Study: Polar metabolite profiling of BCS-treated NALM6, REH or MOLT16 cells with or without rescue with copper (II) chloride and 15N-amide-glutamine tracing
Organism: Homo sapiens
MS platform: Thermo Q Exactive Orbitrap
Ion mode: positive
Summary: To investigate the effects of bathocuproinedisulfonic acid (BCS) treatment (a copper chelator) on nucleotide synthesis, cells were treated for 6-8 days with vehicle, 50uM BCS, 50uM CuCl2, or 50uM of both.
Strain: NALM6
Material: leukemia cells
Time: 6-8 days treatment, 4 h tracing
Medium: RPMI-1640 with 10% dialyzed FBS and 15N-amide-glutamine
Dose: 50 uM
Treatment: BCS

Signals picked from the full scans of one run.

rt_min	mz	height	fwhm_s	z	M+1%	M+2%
8.39	502.121	1.6e5	7	-	-	-
8.39	198.186	1.5e5	43	-	-	-
8.39	332.060	1.5e5	13	-	-	-
8.39	334.112	1.3e5	23	-	-	-
8.39	322.007	1.3e5	7	-	-	-
8.39	413.061	1.2e5	9	-	-	-
8.39	348.139	1.1e5	10	-	-	-
8.41	190.071	6.8e5	26	-	-	-
8.41	332.074	5.1e5	13	-	-	-
8.41	399.086	5.0e5	20	-	-	-
8.41	454.118	2.3e5	34	-	-	-
8.41	247.139	2.2e5	12	-	-	-
8.41	291.118	1.4e5	38	-	-	-
8.41	498.109	1.4e5	18	-	-	-
8.43	315.079	4.0e5	29	-	-	-
8.43	193.048	2.9e5	23	-	-	-
8.43	285.070	2.8e5	25	-	-	-
8.43	383.091	2.4e5	16	-	-	-
8.43	172.133	1.7e5	66	-	-	-
8.43	335.107	1.6e5	31	-	-	-
8.43	200.017	1.5e5	18	-	-	-
8.43	125.035	1.3e5	12	-	-	-
8.43	688.108	1.2e5	10	-	-	-
8.46	234.097	4.9e5	41	-	-	-
8.46	333.091	3.2e5	23	-	-	-
8.46	171.040	3.0e5	42	-	-	-
8.46	349.087	1.5e5	19	-	-	-
8.46	188.092	1.0e5	22	-	-	-
8.48	354.082	7.3e5	6	-	-	-
8.48	195.061	5.7e5	26	-	-	-
8.48	322.104	4.2e5	10	-	-	-
8.48	397.072	4.1e5	16	-	-	-
8.48	216.086	3.5e5	26	-	-	-
8.48	178.035	2.9e5	20	-	-	-
8.48	359.038	2.9e5	6	-	-	-
8.48	290.086	2.4e5	35	-	-	-
8.48	249.060	1.8e5	19	-	-	-
8.48	277.128	1.8e5	16	-	-	-
8.48	329.004	1.4e5	38	-	-	-
8.48	299.086	1.4e5	37	-	-	-
8.48	339.102	1.1e5	12	-	-	-
8.51	359.071	7.0e5	15	-	-	-
8.51	261.071	6.9e5	16	-	-	-
8.51	192.043	6.8e5	16	-	-	-
8.51	158.154	6.0e5	80	-	-	-
8.51	277.102	5.9e5	25	-	-	-
8.51	305.096	4.8e5	32	-	-	-
8.51	262.091	4.7e5	41	-	-	-
8.51	236.014	4.6e5	19	-	-	-
8.51	246.000	4.4e5	31	-	-	-
8.51	160.024	4.2e5	19	-	-	-
8.51	140.034	4.2e5	12	-	-	-
8.51	234.060	3.6e5	23	-	-	-
8.51	201.051	3.2e5	19	-	-	-
8.51	251.095	2.9e5	32	-	-	-
8.51	358.053	2.5e5	13	-	-	-
8.51	563.109	2.3e5	13	-	-	-
8.51	273.071	2.2e5	31	-	-	-
8.51	270.060	2.2e5	18	-	-	-
8.51	381.052	2.0e5	7	-	-	-
8.51	302.097	1.9e5	16	-	-	-
8.51	349.075	1.9e5	15	-	-	-
8.51	212.055	1.9e5	31	-	-	-
8.51	357.080	1.7e5	9	-	-	-
8.51	222.061	1.7e5	22	-	-	-
8.51	175.108	1.6e5	10	-	-	-
8.51	231.049	1.4e5	13	-	-	-
8.51	380.117	1.4e5	16	-	-	-
8.51	272.087	1.4e5	28	-	-	-
8.51	170.118	1.3e5	26	-	-	-
8.51	163.072	1.3e5	31	-	-	-
8.51	72.081	1.3e5	15	-	-	-
8.51	214.083	1.0e5	9	-	-	-
8.53	142.050	8.1e5	19	-	-	-
8.53	239.066	4.3e5	28	-	-	-
8.53	258.060	4.2e5	34	-	-	-
8.53	308.077	3.9e5	13	-	-	-
8.53	147.040	3.4e5	10	-	-	-
8.53	223.092	2.9e5	31	-	-	-
8.53	294.100	2.7e5	22	-	-	-
8.53	186.040	2.4e5	18	-	-	-
8.53	317.096	2.4e5	60	-	-	-
8.53	242.066	2.1e5	62	-	-	-
8.53	291.081	2.0e5	31	-	-	-
8.53	433.107	1.3e5	20	-	-	-
8.56	288.070	6.7e5	16	-	-	-
8.56	291.051	5.7e5	10	-	-	-
8.56	336.072	3.8e5	20	-	-	-
8.56	341.027	3.6e5	16	-	-	-
8.56	313.032	3.4e5	10	-	-	-
8.56	386.048	2.8e5	16	-	-	-
8.56	319.045	2.5e5	9	-	-	-
8.56	183.077	2.3e5	22	-	-	-
8.56	229.043	1.6e5	18	-	-	-
8.56	243.060	1.6e5	15	-	-	-
8.56	228.062	1.5e5	6	-	-	-
8.56	155.034	1.2e5	10	-	-	-
8.58	264.070	8.3e5	20	-	-	-
8.58	469.038	7.0e5	9	-	-	-
8.58	464.083	6.7e5	9	-	-	-
8.58	337.030	6.6e5	13	-	-	-
8.58	346.056	5.9e5	10	-	-	-
8.58	231.097	5.8e5	20	-	-	-
8.58	368.037	5.1e5	9	-	-	-
8.58	234.076	3.8e5	16	-	-	-
8.58	227.066	3.6e5	31	-	-	-
8.58	291.068	3.4e5	16	-	-	-
8.58	363.083	3.1e5	10	-	-	-
8.58	345.041	3.1e5	13	-	-	-
8.58	180.050	2.9e5	10	-	-	-
8.58	357.072	2.9e5	12	-	-	-
8.58	401.212	2.8e5	20	-	-	-
8.58	319.019	2.7e5	13	-	-	-
8.58	354.101	2.6e5	15	-	-	-
8.58	337.075	2.5e5	25	-	-	-
8.58	147.077	2.4e5	20	-	-	-
8.58	407.080	2.1e5	15	-	-	-
8.58	285.093	2.0e5	53	-	-	-
8.58	248.016	1.8e5	10	-	-	-
8.58	392.118	1.6e5	23	-	-	-
8.58	273.057	1.4e5	12	-	-	-
8.61	208.081	7.4e5	28	-	-	-
8.61	318.080	6.6e5	16	-	-	-
8.61	289.053	5.4e5	20	-	-	-
8.61	316.062	4.2e5	18	-	-	-
8.61	401.067	3.8e5	13	-	-	-
8.61	314.083	3.2e5	12	-	-	-
8.61	372.139	3.0e5	28	-	-	-
8.61	344.057	2.6e5	22	-	-	-
8.61	352.103	2.4e5	13	-	-	-
8.61	357.058	2.2e5	10	-	-	-
8.61	297.068	1.6e5	9	-	-	-
8.61	284.097	1.5e5	35	-	-	-
8.61	124.039	1.3e5	59	-	-	-
8.63	248.076	7.7e5	38	-	-	-
8.63	364.067	5.2e5	10	-	-	-
8.63	306.081	5.0e5	18	-	-	-
8.63	321.091	4.3e5	29	-	-	-
8.63	239.138	3.8e5	34	-	-	-
8.63	301.052	3.5e5	15	-	-	-
8.63	375.197	2.8e5	9	-	-	-
8.63	221.113	2.6e5	28	-	-	-
8.63	265.102	2.6e5	28	-	-	-
8.63	324.091	2.4e5	26	-	-	-
8.63	334.074	2.1e5	9	-	-	-
8.63	345.060	1.9e5	12	-	-	-
8.63	292.065	1.7e5	22	-	-	-
8.63	352.086	1.7e5	12	-	-	-
8.63	149.064	1.7e5	18	-	-	-
8.63	276.195	1.6e5	35	-	-	-
8.65	343.159	8.6e5	16	-	-	-
8.65	501.053	8.4e5	12	-	-	-
8.65	162.040	7.1e5	23	-	-	-
8.65	206.102	6.5e5	25	-	-	-
8.65	246.060	6.3e5	18	-	-	-
8.65	157.013	6.2e5	9	-	-	-
8.65	175.072	5.5e5	13	-	-	-
8.65	128.034	5.4e5	18	-	-	-
8.65	133.073	5.4e5	7	-	-	-
8.65	129.018	5.0e5	10	-	-	-
8.65	369.021	4.7e5	10	-	-	-
8.65	144.029	4.5e5	16	-	-	-
8.65	218.066	4.0e5	28	-	-	-
8.65	207.061	3.6e5	18	-	-	-
8.65	118.050	3.5e5	15	-	-	-
8.65	607.059	3.5e5	7	-	-	-
8.65	79.229	3.4e5	9	-	-	-
8.65	660.060	3.4e5	6	-	-	-
8.65	342.101	3.1e5	13	-	-	-
8.65	143.056	3.0e5	10	-	-	-
8.65	79.007	2.8e5	10	-	-	-
8.65	347.040	2.8e5	7	-	-	-
8.65	213.048	2.8e5	28	-	-	-
8.65	552.060	2.7e5	6	-	-	-
8.65	158.045	2.7e5	37	-	-	-
8.65	79.450	2.5e5	9	-	-	-
8.65	554.053	2.5e5	6	-	-	-
8.65	329.046	2.3e5	19	-	-	-
8.65	292.112	2.3e5	26	-	-	-
8.65	126.055	2.3e5	37	-	-	-
8.65	410.072	2.2e5	12	-	-	-
8.65	282.081	2.2e5	70	-	-	-
8.65	271.042	2.2e5	22	-	-	-
8.65	320.096	2.2e5	34	-	-	-
8.65	228.049	2.2e5	23	-	-	-
8.65	167.034	2.0e5	22	-	-	-
8.65	188.056	2.0e5	38	-	-	-
8.65	113.023	2.0e5	23	-	-	-
8.65	227.055	1.9e5	18	-	-	-
8.65	143.034	1.9e5	15	-	-	-
8.65	338.341	1.9e5	20	-	-	-
8.65	312.091	1.8e5	10	-	-	-
8.65	603.064	1.8e5	6	-	-	-
8.65	358.124	1.7e5	7	-	-	-
8.65	327.128	1.7e5	23	-	-	-
8.65	279.070	1.6e5	10	-	-	-
8.65	365.117	1.5e5	19	-	-	-
8.65	359.057	1.4e5	28	-	-	-
8.65	78.785	1.4e5	6	-	-	-
8.68	497.059	8.4e5	10	-	-	-
